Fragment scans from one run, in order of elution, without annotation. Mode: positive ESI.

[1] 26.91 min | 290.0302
159.9178/2.7
250.0003/2.4
270.0202/36.9
288.0123/100.0

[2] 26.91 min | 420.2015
68.9039/3.1
80.9824/3.5
83.1116/3.1
111.0663/3.9
118.9073/100.0
128.9635/8.0
136.8993/5.4
146.9850/2.0
171.1073/2.6
228.9130/2.0
265.0434/11.0
283.0327/12.4

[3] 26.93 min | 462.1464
72.8951/7.1
90.9283/11.7
148.9741/18.0
166.9817/8.8
223.2545/3.9
224.9332/6.5
324.8285/10.0
340.8884/46.3
342.9327/5.9
358.8938/100.0
359.6915/4.3
360.9009/3.4
363.0621/4.3
418.1868/3.1

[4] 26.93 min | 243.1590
81.0375/38.1
82.8729/76.1
95.1153/51.9
97.0703/35.6
107.0383/39.9
109.0750/43.6
119.0798/35.2
122.9534/86.4
125.0733/28.0
140.9735/41.4
147.0170/100.0
161.0701/44.5
179.1295/37.7
225.0329/51.1

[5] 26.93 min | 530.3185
99.0797/9.5
152.0188/28.6
158.0070/9.4
246.9286/11.3
274.1690/17.9
275.0782/8.1
296.0699/8.8
313.7577/8.4
328.1804/100.0
336.4069/8.3
345.3035/60.4
355.2739/21.6
459.1364/7.4
470.3489/13.5

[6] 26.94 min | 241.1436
94.9073/20.6
98.9205/22.0
100.9165/43.3
106.9818/30.4
109.0556/30.8
119.0237/25.0
121.0803/26.1
123.1652/37.7
125.0620/58.4
135.0740/17.9
139.0363/100.0
163.1043/22.7
194.9989/47.3
223.1565/18.3

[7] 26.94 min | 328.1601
86.9603/11.9
102.9614/100.0
119.1428/3.9
132.9597/2.6
146.8790/9.8
162.9746/6.4
191.1297/4.6
198.0569/2.6
207.2569/3.6
232.9524/2.6
235.1550/2.8
235.9530/2.8
278.8956/3.0
296.1070/5.5

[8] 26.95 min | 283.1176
80.9716/12.9
82.9376/12.0
95.0526/23.3
109.0466/18.9
111.0373/9.6
118.9847/100.0
123.0338/17.4
135.0627/14.2
137.0969/15.3
140.8184/9.6
163.0947/9.8
219.1222/26.5
223.1190/13.1
251.0944/17.1

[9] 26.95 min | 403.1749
81.0565/5.6
98.9903/5.9
115.9528/5.0
118.9949/100.0
129.0119/21.9
136.8443/6.8
138.9342/5.1
157.0255/6.3
185.0655/10.4
221.0990/4.1
284.9365/4.7
311.0471/6.8
340.8278/6.1
370.9902/6.8

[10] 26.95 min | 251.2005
80.9593/27.3
95.0069/45.2
105.1168/100.0
107.0939/25.9
139.0483/31.2
140.9959/28.7
146.8663/42.0
149.0007/25.4
150.8978/26.0
159.0628/29.4
177.1440/30.0
190.9820/28.1
218.9966/46.6
233.1047/34.4

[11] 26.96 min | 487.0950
112.0458/19.8
114.0204/12.4
136.8832/10.5
138.1015/9.8
139.9291/76.5
141.9780/14.8
167.8525/36.9
197.0114/17.9
214.9323/100.0
242.8976/58.9
336.1147/18.8
346.1581/13.3
407.1320/12.4
438.1023/12.4

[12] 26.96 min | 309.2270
56.9217/41.4
123.0197/46.0
127.1180/37.6
136.9764/60.5
150.9214/38.7
163.0840/46.6
173.1650/44.7
191.0051/39.7
216.9100/49.8
249.1429/51.2
265.0897/66.9
277.0559/86.2
291.2174/100.0
292.0724/49.5

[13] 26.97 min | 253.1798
95.0490/29.6
105.1178/100.0
106.9524/31.1
108.9780/45.0
110.0116/30.8
119.9877/31.3
123.0377/34.8
132.9812/25.1
141.0180/30.7
149.1480/25.7
178.9156/35.1
189.0775/28.8
193.0108/29.8
220.9920/71.9

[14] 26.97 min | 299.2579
68.9473/32.3
70.9993/35.3
80.9217/33.3
85.0033/35.1
94.9462/57.5
97.0667/61.8
109.0070/100.0
121.0475/64.5
123.0152/60.4
151.1785/31.6
179.1624/46.6
252.9122/36.5
266.9975/40.8
268.1949/91.1

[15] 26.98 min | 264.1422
69.9522/14.6
71.0359/6.2
116.0186/68.5
117.0478/38.9
119.9663/77.4
120.9884/100.0
204.0304/2.1
232.0158/4.9
264.1460/26.5

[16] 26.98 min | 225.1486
82.9657/48.3
85.0572/32.4
94.9270/56.2
105.1243/32.1
106.9257/45.4
121.1207/40.2
123.0125/100.0
133.0970/32.8
147.0285/73.2
149.0267/44.4
151.0226/32.2
161.1651/31.4
164.8370/30.5
179.0858/34.4

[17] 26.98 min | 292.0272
99.0255/2.0
109.0903/2.5
251.9107/3.2
260.0051/2.2
272.0331/27.3
284.1951/1.7
290.0452/85.5
292.0312/100.0

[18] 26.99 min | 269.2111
56.8905/100.0
80.9965/77.1
82.9721/52.0
84.9230/44.3
94.9911/40.0
96.9113/56.2
109.0198/59.3
122.8845/40.9
132.9799/52.1
149.0267/40.1
153.1272/59.5
154.9723/43.0
205.1236/40.6
223.0535/40.7

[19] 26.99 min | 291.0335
155.1319/2.4
160.9616/2.8
186.9917/3.1
189.0524/2.6
198.9886/3.7
213.0162/2.4
215.0177/6.6
227.0439/2.4
229.1252/2.7
245.0579/2.9
259.1320/5.2
270.8994/25.1
273.1846/4.2
288.9266/100.0

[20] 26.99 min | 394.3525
56.8921/26.5
70.8969/23.1
85.0107/33.0
87.0735/20.3
88.0406/10.0
89.0095/100.0
96.9317/8.5
106.9731/10.6
133.0455/57.7
150.9805/11.2
177.1548/13.9
195.0173/10.1
205.1348/7.8
283.9617/8.9

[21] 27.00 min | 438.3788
56.9653/38.1
70.9155/34.0
72.9336/13.0
85.0960/27.4
88.9969/100.0
116.0109/14.6
133.0804/69.0
195.0822/13.2
227.1859/18.1
271.1001/12.5
300.1222/13.0
343.2310/13.4
374.0319/15.1
394.2515/18.7

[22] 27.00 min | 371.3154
71.0312/34.4
99.9811/21.4
100.9816/72.4
110.9714/80.0
128.9654/100.0
143.0219/30.7
147.0677/73.5
213.1745/19.3
268.2481/28.4
283.1078/17.1
284.8260/34.9
293.0105/24.3
307.1401/16.6
335.2408/17.6

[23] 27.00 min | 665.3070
115.9482/64.7
120.1323/44.3
153.9140/2.9
241.2479/3.9
245.9171/2.4
262.9989/100.0
263.9839/5.2
312.2427/5.8
316.8768/2.7
324.6770/2.8
341.0229/2.8
375.1017/2.1
525.2587/2.9

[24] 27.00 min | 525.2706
115.9659/61.5
119.9480/32.9
163.1283/2.0
167.0305/2.6
184.9790/2.9
217.1009/2.4
248.7266/2.4
263.0706/100.0
263.8296/5.5
336.1871/2.3
376.1604/2.1
394.8207/2.1

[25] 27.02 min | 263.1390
116.1278/62.6
120.0156/100.0
202.0236/3.1

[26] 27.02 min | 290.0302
249.9220/3.4
269.9685/32.4
288.0863/100.0

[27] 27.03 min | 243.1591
80.9410/27.4
82.9857/87.6
85.0310/30.6
95.0599/64.0
107.0361/42.2
109.1223/41.1
118.9193/26.7
123.0008/81.1
125.0709/31.6
140.9277/38.9
147.0278/100.0
161.0314/41.6
179.0043/48.3
225.0673/76.7

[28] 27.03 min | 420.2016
68.9910/4.3
81.0113/3.8
83.0085/2.3
110.9514/5.8
118.9379/100.0
128.9054/10.1
136.9423/9.9
171.0904/3.2
265.0203/10.5
283.0213/15.7

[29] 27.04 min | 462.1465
72.9417/11.6
90.9989/10.3
148.9161/17.6
166.9072/17.9
223.1122/5.9
224.1149/3.0
225.0957/4.8
324.9140/6.4
341.0000/29.2
358.8961/100.0
359.9528/3.2
373.1687/4.7
429.0945/4.2
430.1952/3.9

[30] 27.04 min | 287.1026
68.9096/11.0
95.0873/17.3
121.0747/13.7
166.9427/10.7
181.0696/10.0
183.0314/17.4
184.9509/40.6
207.9664/40.1
208.9606/16.2
210.0012/11.4
223.0661/66.4
229.0315/100.0
255.0500/12.2
269.1383/11.7

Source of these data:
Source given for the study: grassland soil
MS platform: Orbitrap Fusion
Preparation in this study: Soil extracted with water; analysed by LC-MS on an Orbitrap Fusion.
Study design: Water extract of grassland soil from a prairie biological station was analysed by LC-MS as a tutorial dataset.
Method: Orbitrap Fusion
Setting: prairie grassland
Material: soil
Extract: water
Title: Konza Prairie soil LCMS analysis
Keywords: soil, metals, grassland
MassIVE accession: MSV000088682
